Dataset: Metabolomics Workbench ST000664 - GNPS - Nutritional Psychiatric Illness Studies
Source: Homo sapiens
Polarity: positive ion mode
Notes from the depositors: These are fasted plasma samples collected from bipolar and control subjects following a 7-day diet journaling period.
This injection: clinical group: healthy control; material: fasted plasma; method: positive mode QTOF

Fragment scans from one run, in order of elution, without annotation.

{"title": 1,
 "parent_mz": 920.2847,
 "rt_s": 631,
 "ions": {"613.8901": 3543, "614.8943": 9056, "615.8975": 9999, "616.8978": 530}}

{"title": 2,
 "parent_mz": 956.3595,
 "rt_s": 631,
 "ions": {"59.0631": 696, "100.1139": 91, "602.5154": 70, "613.8890": 63, "614.8940": 254, "615.8993": 255, "699.5250": 54, "939.7964": 55, "953.2916": 86, "956.3589": 9999}}

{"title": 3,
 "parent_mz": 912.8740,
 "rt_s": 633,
 "ions": {"264.2692": 731, "287.2371": 854, "565.5179": 802, "589.5183": 741, "591.5334": 9999, "603.5323": 638, "608.8630": 983, "609.8639": 1090, "610.8707": 885, "611.8769": 599, "613.5175": 2185, "614.6238": 852, "625.5158": 2333, "627.5314": 611, "632.6285": 729, "639.5364": 664, "894.8588": 5169, "895.7665": 2764}}

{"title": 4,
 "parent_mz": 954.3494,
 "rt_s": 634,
 "ions": {"59.0629": 1278, "340.2903": 1639, "599.5139": 1264, "603.5330": 4047, "604.5387": 4242, "605.5491": 3608, "607.5543": 1555, "627.5455": 1365, "651.5325": 2123, "653.5327": 1696, "653.5569": 1907, "654.5577": 6416, "655.5507": 2613, "656.5602": 1879, "760.5906": 3956, "936.8129": 7774, "937.8013": 1493, "954.3579": 9999}}

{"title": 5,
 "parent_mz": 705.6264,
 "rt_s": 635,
 "ions": {"59.0638": 3340, "135.1183": 220, "147.1190": 318, "161.1299": 497, "175.1489": 450, "184.0715": 385, "185.0808": 695, "193.1987": 210, "229.1943": 744, "243.2042": 531, "247.2426": 238, "259.2475": 548, "271.2370": 249, "273.2686": 562, "287.2830": 256, "369.3533": 4670, "703.3743": 401, "705.6240": 9999}}

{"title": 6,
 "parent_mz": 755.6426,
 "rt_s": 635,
 "ions": {"59.0632": 3064, "369.3445": 406, "369.3649": 366, "468.4060": 137, "481.4561": 696, "482.4645": 743, "482.4923": 558, "496.4524": 283, "509.4561": 143, "695.5583": 669, "696.5725": 949, "755.6495": 9999}}

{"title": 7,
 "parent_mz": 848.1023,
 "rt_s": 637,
 "ions": {"547.4656": 1645, "548.4883": 1449, "549.4907": 8571, "550.4753": 641, "550.4908": 1386, "551.4949": 1236, "551.5154": 2077, "552.4950": 1587, "552.5103": 529, "574.4881": 3014, "575.5037": 9999, "576.5010": 608, "577.5209": 4597, "602.5192": 622, "602.5371": 690, "603.5348": 1244, "830.7980": 1297, "831.7765": 487}}

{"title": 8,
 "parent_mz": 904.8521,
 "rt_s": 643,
 "ions": {"575.5026": 577, "579.5259": 449, "601.5203": 656, "602.5224": 2541, "603.5303": 5201, "604.5384": 8711, "605.5421": 9999, "606.5535": 2235, "607.5573": 2797, "630.5536": 473, "631.5593": 995, "887.7955": 1380}}

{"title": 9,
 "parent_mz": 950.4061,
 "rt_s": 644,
 "ions": {"612.8946": 209, "613.8924": 2202, "644.9396": 474, "645.9471": 4758, "646.9489": 347, "950.4039": 9999}}

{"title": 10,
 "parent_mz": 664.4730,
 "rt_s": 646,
 "ions": {"367.3354": 480, "369.3520": 9999, "629.5328": 561}}

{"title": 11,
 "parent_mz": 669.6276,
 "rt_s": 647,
 "ions": {"369.3519": 2258, "370.3548": 8324, "371.3583": 9999, "372.3611": 4643, "669.6268": 5029}}

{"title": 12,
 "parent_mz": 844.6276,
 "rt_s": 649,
 "ions": {"116.9686": 551, "184.0747": 517, "195.0359": 9999, "196.0391": 1537, "786.5989": 4331, "844.6257": 4084}}

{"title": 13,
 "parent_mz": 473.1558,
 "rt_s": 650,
 "ions": {"116.9684": 1555, "195.0366": 7987, "237.0843": 9999, "279.0927": 1085, "473.1607": 2087}}

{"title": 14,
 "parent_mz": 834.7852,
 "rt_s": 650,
 "ions": {"533.5010": 511, "535.5081": 3374, "537.5228": 6977, "549.4922": 457, "561.5190": 9999, "563.5410": 2588, "575.5001": 1627, "577.5156": 936, "589.5578": 985, "817.7612": 1599, "834.7867": 8437}}

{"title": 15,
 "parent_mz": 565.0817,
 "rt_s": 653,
 "ions": {"195.0359": 2785, "310.9963": 407, "329.0076": 1227, "371.0532": 9999, "565.0764": 1042}}

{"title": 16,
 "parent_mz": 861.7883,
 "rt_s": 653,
 "ions": {"369.3520": 832, "561.5206": 945, "562.5292": 1859, "563.5391": 1295, "564.5396": 3117, "566.5590": 645, "575.4998": 516, "577.5166": 1677, "578.5259": 771, "579.5289": 1116, "587.5332": 1296, "588.5377": 2973, "590.5562": 613, "604.5360": 1018, "605.5449": 679, "844.7648": 846, "844.8016": 742, "861.7955": 9999}}

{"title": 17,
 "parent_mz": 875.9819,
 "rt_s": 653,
 "ions": {"574.5889": 450, "575.5023": 4205, "576.5034": 9999, "577.5156": 6482, "578.5213": 8493, "580.5382": 417, "588.5390": 510, "601.5162": 4338, "602.5202": 9124, "602.6264": 717, "603.5263": 1580, "604.5372": 920, "858.7620": 1175, "858.7891": 757, "858.8413": 560, "872.9693": 578}}

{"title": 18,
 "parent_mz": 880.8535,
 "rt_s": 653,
 "ions": {"551.5013": 1356, "577.5167": 2277, "578.5205": 7478, "579.5258": 9202, "580.5353": 7093, "581.5387": 7325, "605.5476": 2217, "606.5516": 7550, "607.5557": 9999, "863.7864": 423}}

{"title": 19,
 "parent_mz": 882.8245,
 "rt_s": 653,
 "ions": {"551.4890": 72, "551.5139": 64, "552.5056": 337, "553.5087": 318, "577.5206": 106, "578.5165": 429, "579.5271": 954, "580.5308": 1296, "581.5324": 1494, "582.5424": 882, "583.5435": 413, "605.5372": 83, "606.5530": 355, "607.5534": 843, "608.5593": 1455, "609.5627": 1338, "865.8034": 123, "882.8247": 9999}}

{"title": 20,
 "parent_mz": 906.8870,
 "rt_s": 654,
 "ions": {"577.5167": 3863, "578.5207": 728, "579.5228": 678, "603.5326": 2044, "604.5361": 5847, "605.5416": 8336, "606.5515": 8298, "607.5558": 9999, "608.5668": 711, "609.5691": 791, "632.5679": 763, "633.5771": 3689, "889.8106": 783}}

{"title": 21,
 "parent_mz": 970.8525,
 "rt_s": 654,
 "ions": {"333.2793": 336, "359.2883": 419, "361.3077": 555, "575.5016": 1171, "577.5131": 824, "601.5057": 143, "601.5299": 250, "603.5364": 1005, "669.5561": 178, "671.5647": 1483, "673.5737": 234, "673.6115": 466, "697.5780": 1220, "699.5835": 155, "885.7739": 316, "935.8155": 310, "953.8206": 2861, "970.8508": 9999}}

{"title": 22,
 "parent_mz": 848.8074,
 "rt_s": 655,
 "ions": {"415.3587": 1101, "431.3531": 542, "549.4935": 8337, "551.5186": 4659, "561.5234": 815, "563.5381": 1048, "575.5037": 9999, "577.5186": 4068, "589.5497": 950, "603.5360": 1310, "831.7279": 3853, "831.7881": 958}}

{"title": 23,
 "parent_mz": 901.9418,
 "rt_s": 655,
 "ions": {"59.0634": 821, "552.5186": 737, "577.5216": 1638, "578.5085": 1358, "580.5361": 2026, "599.4985": 640, "600.5114": 1109, "601.5165": 4419, "602.5217": 9999, "602.6216": 7957, "603.5331": 2744, "604.5376": 5242, "604.6423": 985, "627.5293": 1733, "628.5320": 1222, "866.7554": 718, "884.7732": 2909, "884.8751": 2057}}

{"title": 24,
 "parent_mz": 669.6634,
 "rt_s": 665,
 "ions": {"369.3518": 6943, "370.3557": 9999}}

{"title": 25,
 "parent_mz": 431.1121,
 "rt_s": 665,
 "ions": {"116.9686": 1493, "195.0353": 7104, "237.0827": 9999, "431.1084": 881}}

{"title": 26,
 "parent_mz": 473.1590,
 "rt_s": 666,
 "ions": {"116.9673": 1246, "195.0359": 6669, "237.0829": 9999, "279.0889": 771, "473.1621": 1371}}

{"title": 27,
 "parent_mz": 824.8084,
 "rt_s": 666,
 "ions": {"523.4715": 452, "523.5061": 1182, "537.5206": 2254, "551.5014": 6215, "551.5340": 9999, "565.5248": 1089, "565.5494": 684, "579.5344": 533, "807.7780": 1178}}

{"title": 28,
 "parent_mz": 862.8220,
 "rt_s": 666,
 "ions": {"551.5057": 412, "561.5182": 657, "563.5367": 5424, "565.5543": 2483, "575.5047": 452, "577.5184": 6591, "579.5205": 368, "579.5452": 361, "589.5512": 5903, "591.5284": 446, "591.5746": 555, "603.5360": 531, "605.5522": 1479, "845.7881": 1052, "862.8123": 9999}}

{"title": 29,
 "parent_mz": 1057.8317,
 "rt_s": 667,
 "ions": {"116.9681": 442, "195.0357": 6508, "963.8591": 519, "1041.0215": 519, "1057.8345": 9999}}

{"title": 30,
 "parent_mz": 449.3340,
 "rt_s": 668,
 "ions": {"59.0627": 9999, "116.9655": 541, "195.0343": 2135, "239.0011": 644, "253.0837": 531, "254.1016": 665, "255.0927": 533, "306.9355": 584, "354.9384": 629, "359.2054": 1317, "363.9434": 477, "431.0215": 693}}

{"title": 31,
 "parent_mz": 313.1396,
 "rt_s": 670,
 "ions": {"59.0629": 745, "65.0419": 474, "91.0561": 9257, "149.0231": 9999, "205.0871": 3110, "239.0725": 499, "296.1929": 707, "313.1407": 1922}}

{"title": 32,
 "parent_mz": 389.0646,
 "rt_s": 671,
 "ions": {"116.9682": 2856, "195.0360": 9999, "371.0530": 2158, "389.0633": 772}}

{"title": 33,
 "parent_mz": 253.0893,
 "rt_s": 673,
 "ions": {"59.0630": 4248, "116.9682": 7197, "134.9786": 637, "195.0361": 9999, "253.0895": 1369}}

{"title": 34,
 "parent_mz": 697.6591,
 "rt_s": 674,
 "ions": {"59.0622": 1531, "175.1561": 428, "243.2152": 420, "286.2557": 410, "397.1095": 429, "397.3794": 5532, "398.3821": 9999, "580.5625": 778, "582.5662": 585, "697.6628": 7372}}

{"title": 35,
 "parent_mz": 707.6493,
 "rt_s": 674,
 "ions": {"59.0620": 9999, "184.0769": 3962, "690.5770": 1280}}

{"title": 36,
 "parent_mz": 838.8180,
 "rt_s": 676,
 "ions": {"537.5204": 2593, "551.5016": 1252, "565.5524": 9999, "579.5323": 750, "821.7935": 1001, "838.8167": 4199}}

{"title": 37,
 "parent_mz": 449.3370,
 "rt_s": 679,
 "ions": {"59.0628": 9999, "116.9659": 931, "195.0341": 2593, "196.0413": 413, "197.0455": 621, "255.0934": 589, "285.9438": 624, "367.1243": 424, "368.3408": 708, "372.1209": 569, "389.1209": 873, "389.2407": 437, "391.2229": 438, "391.2509": 438}}

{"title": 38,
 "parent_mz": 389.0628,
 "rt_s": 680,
 "ions": {"116.9684": 2856, "195.0365": 9999, "371.0563": 2035, "389.0677": 596}}

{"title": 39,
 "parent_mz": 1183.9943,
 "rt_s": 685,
 "ions": {"429.3719": 8700, "445.3671": 2556, "1183.9948": 9999}}

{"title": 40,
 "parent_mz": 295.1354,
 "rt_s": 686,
 "ions": {"116.9681": 5488, "134.9787": 637, "195.0363": 9999, "237.0836": 9862, "295.1383": 419}}

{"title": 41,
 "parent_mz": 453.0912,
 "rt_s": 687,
 "ions": {"217.0179": 3340, "259.0643": 9999, "453.0968": 3232}}

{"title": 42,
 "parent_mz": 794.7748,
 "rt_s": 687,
 "ions": {"97.1013": 216, "184.0711": 329, "329.2526": 271, "447.4907": 606, "475.5242": 1443, "495.4392": 638, "521.4355": 266, "521.4579": 626, "523.4686": 825, "535.4671": 361, "535.4920": 306, "549.4851": 713, "577.5256": 280, "707.6666": 260, "777.7484": 4858, "794.7661": 9999}}

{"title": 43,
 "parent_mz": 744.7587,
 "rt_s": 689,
 "ions": {"279.2297": 531, "298.2725": 487, "447.4919": 5322, "464.5193": 810, "543.5797": 431, "615.6155": 389, "727.7276": 9574, "744.7582": 9999}}

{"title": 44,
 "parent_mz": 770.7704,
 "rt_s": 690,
 "ions": {"184.0736": 357, "447.4958": 379, "473.5024": 1158, "475.5225": 1065, "490.5410": 786, "753.7458": 8739, "770.7715": 9999}}

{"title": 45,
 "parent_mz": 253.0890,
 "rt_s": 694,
 "ions": {"59.0631": 4404, "116.9685": 7001, "134.9785": 546, "195.0363": 9999, "253.0892": 1194}}

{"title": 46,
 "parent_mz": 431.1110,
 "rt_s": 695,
 "ions": {"116.9683": 1649, "195.0362": 6786, "237.0831": 9999, "431.1106": 1002}}

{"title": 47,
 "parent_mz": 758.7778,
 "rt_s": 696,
 "ions": {"184.0725": 9999, "279.2300": 436, "293.2453": 426, "461.5094": 3922, "478.5277": 429, "629.6225": 486, "741.7440": 6896, "756.1535": 516, "758.7676": 3800}}

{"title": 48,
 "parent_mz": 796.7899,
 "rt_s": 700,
 "ions": {"184.0741": 373, "303.2310": 504, "475.5229": 3032, "523.4715": 1219, "537.4896": 448, "551.5018": 702, "779.7601": 7885, "796.7849": 9999}}

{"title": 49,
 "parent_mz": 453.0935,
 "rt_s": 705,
 "ions": {"217.0179": 3364, "259.0646": 9999, "453.0933": 3344}}

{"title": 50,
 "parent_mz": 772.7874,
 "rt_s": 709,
 "ions": {"279.2306": 487, "298.2738": 395, "475.5227": 4636, "492.5495": 687, "571.6127": 485, "643.6388": 461, "755.7604": 9203, "772.7881": 9999}}

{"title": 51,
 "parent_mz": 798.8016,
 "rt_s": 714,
 "ions": {"217.0175": 5698, "411.0461": 9999, "475.5231": 1034, "503.5537": 638, "587.0591": 482, "605.0731": 2946, "781.7772": 5424, "798.8031": 6879}}

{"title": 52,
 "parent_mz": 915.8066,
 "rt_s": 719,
 "ions": {"59.0637": 499, "195.0391": 146, "253.0909": 92, "611.8597": 402, "705.7999": 92, "721.4752": 825, "721.5112": 62, "751.7795": 64, "818.6296": 99, "830.5695": 301, "830.7101": 67, "830.7866": 301, "833.6263": 100, "855.7264": 102, "915.8141": 9999}}

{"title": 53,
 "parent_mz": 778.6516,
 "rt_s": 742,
 "ions": {"221.0467": 1669, "237.0426": 739, "461.2942": 425, "473.3302": 2558, "491.3366": 1144, "535.4746": 403, "725.6069": 695, "743.6216": 9999, "761.6285": 2004, "778.6608": 8808}}

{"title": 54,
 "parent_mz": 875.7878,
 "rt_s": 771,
 "ions": {"59.0628": 118, "575.5031": 718, "576.5034": 1640, "577.4950": 68, "577.5187": 554, "578.5245": 1410, "601.5222": 743, "602.5217": 1290, "604.5358": 368, "817.5698": 92, "858.7593": 261, "875.7851": 9999}}

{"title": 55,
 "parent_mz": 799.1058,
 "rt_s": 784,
 "ions": {"217.0177": 5253, "411.0445": 9999, "587.0605": 440, "605.0735": 2778, "799.1019": 1692}}

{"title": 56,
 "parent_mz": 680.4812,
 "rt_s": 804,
 "ions": {"439.2030": 529, "495.2626": 2019, "551.3244": 2273, "607.3862": 3071, "663.4506": 9999, "680.4713": 1609}}

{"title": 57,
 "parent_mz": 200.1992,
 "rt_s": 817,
 "ions": {"54.9881": 535, "71.9535": 434, "98.9760": 9999, "114.0915": 654, "140.0018": 1439, "158.9968": 910, "159.0327": 675, "200.2008": 6025}}

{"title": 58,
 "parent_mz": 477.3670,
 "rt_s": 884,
 "ions": {"59.0630": 6835, "195.0388": 1544, "217.0187": 1515, "223.0232": 1382, "226.9880": 774, "283.1597": 735, "283.2277": 1211, "317.1083": 732, "345.0918": 1003, "356.9683": 1312, "372.9879": 745, "416.9262": 1260, "416.9743": 2047, "417.0194": 840, "417.0558": 2363, "417.1494": 1786, "460.2878": 1765, "477.3684": 9999}}

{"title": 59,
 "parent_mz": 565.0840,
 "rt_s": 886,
 "ions": {"195.0351": 2712, "310.9989": 532, "329.0071": 1398, "371.0536": 9999, "565.0791": 968}}

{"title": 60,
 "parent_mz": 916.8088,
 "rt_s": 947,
 "ions": {"59.0621": 525, "309.2781": 89, "722.4953": 294, "722.5366": 362, "821.4702": 145, "839.4702": 98, "851.5118": 98, "851.5244": 221, "899.5252": 404, "916.8130": 9999}}

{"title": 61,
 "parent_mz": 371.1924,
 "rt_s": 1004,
 "ions": {"59.0628": 2809, "116.9682": 4668, "134.9785": 498, "195.0358": 9999, "232.9822": 689, "268.2643": 456, "268.9500": 1017, "293.0052": 648, "310.9976": 1585, "329.0068": 2648, "353.0434": 909, "371.1907": 1433}}

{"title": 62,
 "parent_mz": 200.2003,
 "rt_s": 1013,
 "ions": {"54.9878": 550, "71.9537": 507, "98.9760": 9999, "114.0927": 420, "140.0019": 1485, "158.9963": 838, "159.0328": 613, "200.2008": 3596}}

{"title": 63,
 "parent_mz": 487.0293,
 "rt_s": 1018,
 "ions": {"232.9838": 1983, "324.9062": 1877, "426.9267": 648, "427.0122": 9999, "445.0232": 1843, "487.0352": 2671}}

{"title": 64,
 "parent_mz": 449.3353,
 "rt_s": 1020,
 "ions": {"59.0630": 9633, "195.0357": 819, "255.0975": 517, "344.9933": 423, "449.3390": 9999}}

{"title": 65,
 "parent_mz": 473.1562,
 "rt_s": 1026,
 "ions": {"116.9676": 1576, "195.0356": 8070, "237.0829": 9999, "279.0946": 1254, "390.9729": 612, "412.9634": 403, "473.1617": 1589}}

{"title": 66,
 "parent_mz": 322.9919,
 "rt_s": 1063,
 "ions": {"98.9749": 1192, "104.9925": 2444, "159.0341": 1130, "180.9770": 548, "256.9635": 466, "262.9806": 9999, "263.9843": 510, "322.9924": 1454}}

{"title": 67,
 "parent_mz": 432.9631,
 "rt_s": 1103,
 "ions": {"195.0291": 656, "216.9529": 424, "232.9754": 648, "256.9631": 7821, "274.9737": 1557, "330.8750": 441, "372.9186": 410, "414.9219": 617, "414.9530": 9999}}

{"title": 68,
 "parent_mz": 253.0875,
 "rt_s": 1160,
 "ions": {"59.0627": 3764, "116.9680": 6752, "134.9781": 528, "195.0356": 9999, "253.0891": 960}}
